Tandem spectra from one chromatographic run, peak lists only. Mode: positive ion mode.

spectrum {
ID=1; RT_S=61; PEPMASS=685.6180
226.950 1000
362.925 617
682.638 702
683.429 709
}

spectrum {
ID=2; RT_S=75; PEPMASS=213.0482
97.993 156
106.999 129
116.004 185
134.978 48
135.051 48
137.002 555
137.092 41
146.006 1000
176.007 220
177.003 50
}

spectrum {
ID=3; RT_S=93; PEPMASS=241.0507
97.066 77
132.033 70
162.974 1000
163.981 77
164.972 135
169.978 69
180.981 323
183.962 73
196.097 75
221.232 77
}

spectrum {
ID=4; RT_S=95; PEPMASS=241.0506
133.084 85
162.972 1000
163.120 92
170.009 85
170.968 87
179.141 136
180.984 739
183.056 84
184.986 85
198.995 129
}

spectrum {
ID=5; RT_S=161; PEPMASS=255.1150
134.955 279
153.022 456
162.026 538
178.946 602
179.143 407
189.164 517
211.056 1000
235.092 256
253.104 744
255.115 323
}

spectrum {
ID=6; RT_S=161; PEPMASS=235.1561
96.860 81
111.044 92
129.057 88
139.063 92
157.050 171
171.064 1000
172.069 234
191.108 91
196.047 81
214.032 95
}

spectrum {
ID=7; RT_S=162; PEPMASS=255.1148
162.026 961
175.074 235
178.946 246
179.140 237
189.165 220
197.118 344
197.974 277
211.058 935
212.994 257
253.105 1000
}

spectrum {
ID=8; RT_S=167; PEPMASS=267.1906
80.086 492
97.995 548
163.112 1000
171.082 452
193.085 666
232.087 468
235.107 452
249.152 738
265.100 619
265.137 627
}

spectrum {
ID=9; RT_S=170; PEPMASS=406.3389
170.118 157
181.094 236
183.088 141
197.116 194
209.114 1000
210.115 187
211.093 180
237.124 141
289.132 171
404.244 148
}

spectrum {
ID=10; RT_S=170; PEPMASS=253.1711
135.116 399
137.092 358
161.060 350
179.141 301
193.084 1000
195.100 313
197.116 276
223.090 289
251.088 521
251.119 451
}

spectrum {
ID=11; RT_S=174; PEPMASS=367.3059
170.117 450
197.116 1000
206.079 159
251.125 158
289.139 413
303.152 138
319.146 163
352.064 138
365.154 358
365.193 289
}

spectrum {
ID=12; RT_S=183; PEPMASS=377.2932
135.040 663
167.067 469
171.077 575
283.082 500
315.194 507
317.134 656
348.144 450
359.182 507
375.138 656
375.176 1000
}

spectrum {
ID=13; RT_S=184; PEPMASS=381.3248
145.060 106
195.096 118
197.119 142
295.116 219
295.178 125
311.162 110
349.119 145
351.180 114
379.173 240
379.208 1000
}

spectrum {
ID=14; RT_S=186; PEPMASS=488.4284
117.071 352
179.104 313
249.108 630
251.128 436
345.143 366
411.167 387
413.270 1000
470.279 418
470.333 463
486.275 687
}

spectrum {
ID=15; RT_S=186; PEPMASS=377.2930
109.068 246
207.099 238
214.096 246
277.143 306
289.144 238
321.170 286
343.120 270
359.194 323
375.179 1000
375.211 710
}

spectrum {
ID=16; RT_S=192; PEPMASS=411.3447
221.115 290
237.110 462
239.043 528
265.139 322
293.174 259
309.162 323
365.195 581
393.224 367
409.182 305
409.219 1000
}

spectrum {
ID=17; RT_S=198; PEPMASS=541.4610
214.119 523
283.147 532
349.195 599
350.136 460
353.194 730
433.293 595
447.306 1000
477.317 915
478.320 679
539.247 641
}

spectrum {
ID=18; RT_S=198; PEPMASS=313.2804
119.085 1000
121.064 286
130.067 280
141.073 317
169.102 328
214.122 508
229.117 280
247.178 317
279.172 418
311.175 418
}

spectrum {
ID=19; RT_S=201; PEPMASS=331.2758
143.118 122
145.097 110
146.073 120
179.062 155
179.081 160
195.037 128
233.110 128
268.112 118
298.008 136
329.171 1000
}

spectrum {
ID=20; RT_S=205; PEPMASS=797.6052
278.147 281
365.192 534
379.208 449
395.198 307
409.217 1000
410.224 287
411.236 784
412.237 381
427.225 298
457.217 344
}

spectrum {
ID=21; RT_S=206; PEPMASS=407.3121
150.063 590
235.131 761
247.131 534
263.126 786
265.138 585
278.146 812
279.155 474
363.179 1000
365.192 577
405.226 436
}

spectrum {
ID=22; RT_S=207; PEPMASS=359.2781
145.098 1000
177.088 916
187.151 610
195.140 916
279.114 695
280.175 831
281.136 936
285.188 852
323.700 610
357.204 936
}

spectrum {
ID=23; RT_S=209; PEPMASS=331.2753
131.051 291
134.100 352
135.087 310
145.118 268
181.118 343
197.140 263
235.127 263
255.136 263
271.173 286
329.170 1000
}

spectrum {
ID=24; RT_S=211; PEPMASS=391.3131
165.056 1000
195.101 854
235.127 602
263.159 577
315.122 675
349.157 602
355.186 691
371.223 643
389.229 862
389.267 659
}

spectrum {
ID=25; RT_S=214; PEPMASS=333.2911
131.084 192
152.044 145
155.108 164
179.069 270
207.103 157
255.152 182
303.193 143
316.162 150
317.176 210
331.185 1000
}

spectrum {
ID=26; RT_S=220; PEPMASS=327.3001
88.863 393
131.084 557
155.104 400
159.132 414
186.105 414
217.088 429
222.061 421
255.171 629
309.245 1000
325.197 836
}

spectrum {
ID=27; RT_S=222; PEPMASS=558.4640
361.198 59
409.207 168
410.210 46
426.210 48
455.233 49
456.240 83
484.241 1000
485.244 254
486.248 50
488.249 54
}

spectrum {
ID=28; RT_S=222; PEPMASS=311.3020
129.079 454
189.165 505
197.132 414
237.109 404
239.186 409
275.202 1000
291.195 374
293.209 692
309.168 545
309.203 944
}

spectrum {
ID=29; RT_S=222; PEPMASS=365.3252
120.038 300
207.097 401
225.221 537
227.112 280
231.142 280
237.109 387
243.143 333
249.102 304
277.113 270
363.212 1000
}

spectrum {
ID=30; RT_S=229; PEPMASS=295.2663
160.133 358
203.145 333
239.176 350
257.189 301
259.171 317
265.136 394
275.200 1000
293.174 663
293.213 406
293.241 321
}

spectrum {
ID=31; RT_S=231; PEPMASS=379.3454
179.072 427
207.100 358
221.112 707
222.124 305
253.113 342
265.137 370
279.127 464
321.164 350
377.189 883
377.226 1000
}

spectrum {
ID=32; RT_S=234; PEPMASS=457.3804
137.060 411
144.080 484
179.140 1000
183.019 532
193.116 337
222.164 374
248.104 358
308.172 321
439.214 374
455.256 579
}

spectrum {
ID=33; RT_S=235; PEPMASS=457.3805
137.057 353
179.143 882
183.083 515
218.057 1000
221.155 329
222.161 515
300.063 358
421.287 363
455.261 333
455.305 461
}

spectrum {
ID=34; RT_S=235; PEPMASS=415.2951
119.084 896
221.114 391
235.130 1000
236.134 208
293.170 525
335.218 288
361.197 209
379.206 741
380.214 298
413.169 522
}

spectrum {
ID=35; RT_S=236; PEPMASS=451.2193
132.997 470
159.090 1000
178.040 447
237.100 477
277.146 447
283.157 576
392.021 432
449.188 576
449.248 621
449.284 561
}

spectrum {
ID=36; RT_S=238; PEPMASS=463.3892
179.139 195
197.200 184
198.186 1000
199.186 482
248.139 209
265.102 172
282.239 387
315.116 167
349.168 188
461.280 172
}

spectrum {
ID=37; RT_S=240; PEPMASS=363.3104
179.066 100
207.098 1000
208.102 72
221.116 125
229.115 143
244.141 76
245.148 172
276.169 367
277.173 73
361.196 118
}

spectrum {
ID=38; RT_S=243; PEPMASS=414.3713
128.068 258
162.086 319
221.114 1000
274.211 911
275.214 610
281.127 362
283.158 282
293.175 610
379.209 550
386.882 277
}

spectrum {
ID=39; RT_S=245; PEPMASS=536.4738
189.119 237
224.201 156
246.145 204
278.207 1000
279.211 321
366.202 154
405.240 193
406.244 161
534.221 165
534.256 401
}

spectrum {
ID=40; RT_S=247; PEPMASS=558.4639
136.072 452
175.097 371
180.063 418
278.206 384
287.172 647
330.177 387
345.199 675
389.195 467
484.246 511
502.251 1000
}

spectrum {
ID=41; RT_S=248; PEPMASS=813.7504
136.072 64
175.094 58
278.209 57
287.171 80
345.201 162
388.180 51
502.249 166
558.315 1000
559.320 314
560.320 107
}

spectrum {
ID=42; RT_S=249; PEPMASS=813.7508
175.097 97
287.171 71
345.203 145
388.188 63
484.242 105
502.252 166
503.255 64
558.316 1000
559.319 330
560.320 106
}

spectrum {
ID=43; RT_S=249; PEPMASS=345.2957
119.085 232
190.096 228
190.166 228
222.094 232
229.143 324
278.209 1000
279.209 356
308.698 400
325.236 440
343.193 452
}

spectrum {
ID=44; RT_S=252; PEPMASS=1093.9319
345.202 153
388.184 44
484.242 83
502.253 156
558.315 1000
559.319 319
560.326 170
}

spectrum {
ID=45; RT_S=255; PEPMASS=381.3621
121.151 204
140.109 265
223.098 184
281.132 1000
282.137 211
326.157 187
349.237 248
379.153 204
379.208 588
379.239 885
}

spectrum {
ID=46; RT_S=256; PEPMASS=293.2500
121.095 196
143.086 192
160.131 234
214.124 226
273.187 547
274.191 208
277.219 361
291.158 275
291.196 1000
291.230 183
}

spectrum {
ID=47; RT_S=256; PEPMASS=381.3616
222.158 468
281.135 666
306.174 254
315.155 260
316.152 242
360.711 196
366.238 208
379.136 300
379.206 700
379.245 1000
}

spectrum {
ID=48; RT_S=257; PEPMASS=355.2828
115.092 452
197.135 500
249.151 441
262.119 500
297.144 441
320.262 656
321.261 753
329.222 452
353.174 446
353.230 1000
}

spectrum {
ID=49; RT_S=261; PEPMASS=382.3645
144.139 486
156.036 541
173.058 495
249.122 550
269.070 532
276.160 597
305.168 559
353.237 514
380.209 1000
380.244 734
}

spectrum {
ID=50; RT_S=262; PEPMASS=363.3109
207.099 371
245.151 1000
246.155 251
261.146 357
276.169 430
315.194 168
331.189 185
345.203 502
346.211 708
347.212 175
}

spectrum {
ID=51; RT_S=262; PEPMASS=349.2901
147.080 47
169.120 56
255.172 67
258.152 47
297.188 60
317.176 89
317.211 50
331.222 47
347.181 54
347.219 1000
}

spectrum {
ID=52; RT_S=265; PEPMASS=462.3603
133.065 940
149.095 595
179.067 635
179.107 581
205.161 608
228.124 581
278.209 784
400.248 1000
459.258 581
460.270 865
}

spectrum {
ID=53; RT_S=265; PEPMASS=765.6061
169.048 788
229.078 513
235.130 549
289.179 726
393.221 1000
394.225 646
407.199 726
421.219 513
513.280 496
587.298 549
}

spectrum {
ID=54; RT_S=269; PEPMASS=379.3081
205.080 121
221.114 388
275.160 87
301.178 92
333.168 312
334.171 91
345.206 80
377.194 271
377.229 1000
377.295 149
}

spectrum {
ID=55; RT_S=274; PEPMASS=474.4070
149.096 1000
223.154 626
278.203 617
296.130 570
335.223 907
343.044 589
387.446 579
388.124 598
405.122 645
472.272 748
}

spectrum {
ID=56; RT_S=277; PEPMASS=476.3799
129.985 47
133.062 55
178.086 103
189.160 55
192.099 88
218.079 52
222.210 45
399.235 73
458.261 86
474.282 1000
}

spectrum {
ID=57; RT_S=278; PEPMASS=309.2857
105.863 720
135.081 1000
137.092 694
150.063 734
187.040 680
197.099 800
274.200 707
275.193 867
277.179 973
307.186 694
}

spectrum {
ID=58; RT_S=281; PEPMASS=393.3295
169.082 212
193.081 274
209.115 179
221.115 193
247.127 336
263.120 160
265.140 1000
266.142 149
279.155 195
335.184 241
}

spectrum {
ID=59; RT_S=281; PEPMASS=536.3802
110.097 884
168.110 1000
197.048 826
281.092 797
332.229 797
344.046 783
348.211 768
382.849 739
484.243 942
520.242 942
}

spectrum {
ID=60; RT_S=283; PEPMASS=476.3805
143.142 386
163.064 322
165.057 401
178.086 332
210.111 426
222.161 391
291.103 653
458.242 455
460.231 411
474.282 1000
}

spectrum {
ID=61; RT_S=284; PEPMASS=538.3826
121.105 51
124.087 58
207.126 58
242.143 82
256.151 54
319.198 53
321.217 63
346.205 54
536.238 1000
536.329 206
}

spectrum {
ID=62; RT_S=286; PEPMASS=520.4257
143.142 355
164.072 395
202.047 625
234.069 500
260.091 740
264.074 480
274.104 605
342.128 415
346.124 640
502.274 1000
}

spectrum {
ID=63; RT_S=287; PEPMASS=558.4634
175.094 237
192.058 219
287.174 467
288.180 264
330.181 328
345.201 1000
383.234 208
388.180 355
389.191 528
502.249 261
}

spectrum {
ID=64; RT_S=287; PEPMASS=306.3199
109.063 565
121.063 554
144.146 631
149.128 674
158.104 587
217.026 641
235.171 707
259.118 609
264.077 565
265.176 1000
}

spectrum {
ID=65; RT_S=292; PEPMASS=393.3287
209.114 332
221.113 391
247.128 232
265.140 1000
277.137 242
303.154 743
321.168 688
347.177 264
391.163 239
391.210 673
}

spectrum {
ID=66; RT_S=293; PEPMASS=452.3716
139.100 531
162.059 477
182.069 1000
183.056 469
184.070 446
212.098 554
294.125 754
296.124 554
404.237 469
405.233 408
}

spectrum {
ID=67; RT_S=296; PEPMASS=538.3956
240.035 576
260.009 586
366.085 808
488.214 637
518.250 606
520.251 1000
521.242 960
522.239 768
536.233 950
536.327 889
}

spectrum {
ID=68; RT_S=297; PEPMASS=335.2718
173.986 710
204.184 782
223.101 695
265.048 695
287.226 739
292.167 811
297.118 753
305.168 1000
326.717 782
333.160 811
}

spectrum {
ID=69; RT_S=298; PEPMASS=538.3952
130.969 486
210.215 505
215.061 514
238.033 486
336.103 505
364.090 918
365.084 798
520.243 734
536.234 1000
536.331 587
}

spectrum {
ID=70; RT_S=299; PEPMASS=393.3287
191.075 303
209.113 243
221.112 382
236.137 248
263.126 375
265.139 558
279.149 331
303.152 264
391.208 1000
391.245 290
}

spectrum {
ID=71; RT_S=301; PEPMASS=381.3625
158.117 504
165.077 633
195.115 734
218.077 495
254.089 688
288.127 504
323.342 514
349.240 504
379.205 826
379.245 1000
}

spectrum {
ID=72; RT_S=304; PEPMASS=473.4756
295.207 150
295.708 77
304.215 368
304.715 95
309.170 61
313.218 277
313.721 156
322.226 1000
322.726 464
323.228 137
}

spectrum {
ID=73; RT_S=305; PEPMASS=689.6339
309.173 208
310.175 42
325.233 77
327.183 214
328.187 43
369.193 42
387.206 1000
388.209 242
389.209 41
405.216 149
}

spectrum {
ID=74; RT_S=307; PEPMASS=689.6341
309.172 91
325.235 49
327.184 83
387.206 1000
388.209 190
405.214 154
}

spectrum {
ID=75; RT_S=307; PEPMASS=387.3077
137.024 530
225.116 450
246.028 404
263.121 444
269.231 417
291.155 768
292.178 431
309.172 1000
327.182 762
347.217 483
}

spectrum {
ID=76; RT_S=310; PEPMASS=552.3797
306.140 310
373.710 418
389.717 589
502.195 604
520.214 402
534.220 1000
535.219 461
536.220 850
550.299 310
550.336 359
}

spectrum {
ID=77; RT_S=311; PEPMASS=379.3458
179.103 965
200.164 913
225.081 862
234.884 931
241.208 879
253.059 913
322.248 1000
325.234 879
368.698 879
376.217 879
}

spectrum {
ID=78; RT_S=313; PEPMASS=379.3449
179.144 639
211.102 555
224.139 500
225.223 519
292.910 482
322.191 584
322.220 889
331.142 519
377.193 593
377.226 1000
}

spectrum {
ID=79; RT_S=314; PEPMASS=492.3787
206.042 402
214.080 484
242.117 451
277.085 533
442.211 557
443.215 402
460.221 352
474.238 1000
476.232 422
477.223 447
}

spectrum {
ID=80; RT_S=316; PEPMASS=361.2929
179.101 225
188.073 207
207.096 200
209.043 237
221.114 291
274.147 205
315.156 1000
328.203 210
359.178 359
359.222 207
}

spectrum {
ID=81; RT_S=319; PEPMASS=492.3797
242.115 186
277.083 277
318.086 930
319.088 186
320.083 246
442.211 558
444.217 209
474.237 1000
475.239 323
476.234 287
}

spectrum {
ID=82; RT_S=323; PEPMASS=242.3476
54.994 575
147.032 625
155.000 562
162.975 1000
176.150 625
180.986 537
185.067 588
204.924 512
224.139 600
226.079 662
}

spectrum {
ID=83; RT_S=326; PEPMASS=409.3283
209.115 99
221.114 1000
222.117 125
235.130 86
261.145 222
263.126 228
265.142 338
276.167 93
309.168 202
363.176 130
}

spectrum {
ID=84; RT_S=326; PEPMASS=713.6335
221.149 418
294.129 418
309.158 541
391.215 719
409.219 1000
410.220 877
411.274 692
417.689 418
438.238 479
440.235 431
}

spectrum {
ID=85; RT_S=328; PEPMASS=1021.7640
241.106 100
242.114 87
277.084 182
309.074 70
318.086 100
492.249 1000
493.252 289
494.244 357
495.250 75
552.231 175
}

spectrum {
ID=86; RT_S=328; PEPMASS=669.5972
146.061 724
196.103 697
221.016 724
228.022 711
263.060 711
268.076 802
367.142 684
402.132 711
403.142 684
469.206 1000
}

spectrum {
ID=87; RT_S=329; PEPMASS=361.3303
177.086 504
179.142 534
180.147 485
195.108 495
222.172 524
249.153 524
293.206 1000
303.190 709
359.178 718
359.218 903
}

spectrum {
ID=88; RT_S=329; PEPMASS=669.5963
183.061 750
197.079 708
228.106 903
309.175 805
347.221 931
368.255 1000
369.157 708
429.969 750
482.193 750
516.354 944
}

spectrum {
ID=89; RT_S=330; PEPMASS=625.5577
184.137 411
242.279 417
325.200 446
325.233 1000
325.281 309
326.200 526
326.232 474
354.256 297
387.673 320
490.195 411
}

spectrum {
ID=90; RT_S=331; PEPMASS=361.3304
62.942 199
152.115 203
221.158 220
235.136 307
244.133 207
279.194 236
293.207 1000
294.211 369
335.155 212
355.238 228
}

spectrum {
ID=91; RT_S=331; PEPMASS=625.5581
220.936 226
233.125 239
295.151 364
325.200 464
325.233 1000
326.204 310
387.168 314
390.172 243
489.242 234
551.368 234
}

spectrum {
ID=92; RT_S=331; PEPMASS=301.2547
167.038 466
180.107 500
189.108 483
249.153 475
255.140 542
257.152 542
266.248 1000
267.249 551
283.693 500
291.160 509
}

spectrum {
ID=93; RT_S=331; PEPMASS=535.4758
195.101 51
234.108 49
263.129 46
265.150 58
265.184 44
279.193 1000
280.196 230
281.200 52
295.137 43
361.174 112
}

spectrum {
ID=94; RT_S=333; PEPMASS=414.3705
212.106 231
240.096 432
295.159 371
299.203 404
313.169 360
327.183 249
364.221 236
382.231 188
396.251 1000
397.253 345
}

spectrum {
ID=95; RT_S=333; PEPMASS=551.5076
279.193 1000
280.196 167
293.208 294
294.211 56
}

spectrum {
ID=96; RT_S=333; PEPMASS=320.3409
111.114 600
120.030 621
145.019 632
182.892 611
190.172 611
242.280 727
269.150 1000
283.173 642
291.161 558
305.171 674
}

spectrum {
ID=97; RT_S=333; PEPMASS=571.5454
179.145 44
267.230 43
301.173 1000
302.179 148
303.185 51
306.208 108
309.173 82
441.316 64
568.338 48
569.333 41
}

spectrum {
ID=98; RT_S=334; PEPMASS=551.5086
279.193 1000
280.196 208
293.208 321
294.212 61
}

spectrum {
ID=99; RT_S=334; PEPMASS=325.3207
95.048 317
151.035 1000
152.044 339
162.102 356
175.135 306
186.018 328
235.098 317
236.730 306
277.170 328
316.074 295
}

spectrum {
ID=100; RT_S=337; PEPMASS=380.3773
206.112 1000
279.192 866
280.195 446
295.157 211
302.174 233
313.168 409
330.237 474
331.180 188
345.201 252
362.264 377
}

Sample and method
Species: Cyanobacteria
Instrument: maXis
Preparation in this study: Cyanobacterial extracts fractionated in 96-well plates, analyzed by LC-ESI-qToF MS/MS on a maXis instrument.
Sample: method: LC-ESI-qToF MS/MS, maXis
Study: Cyanobacteria
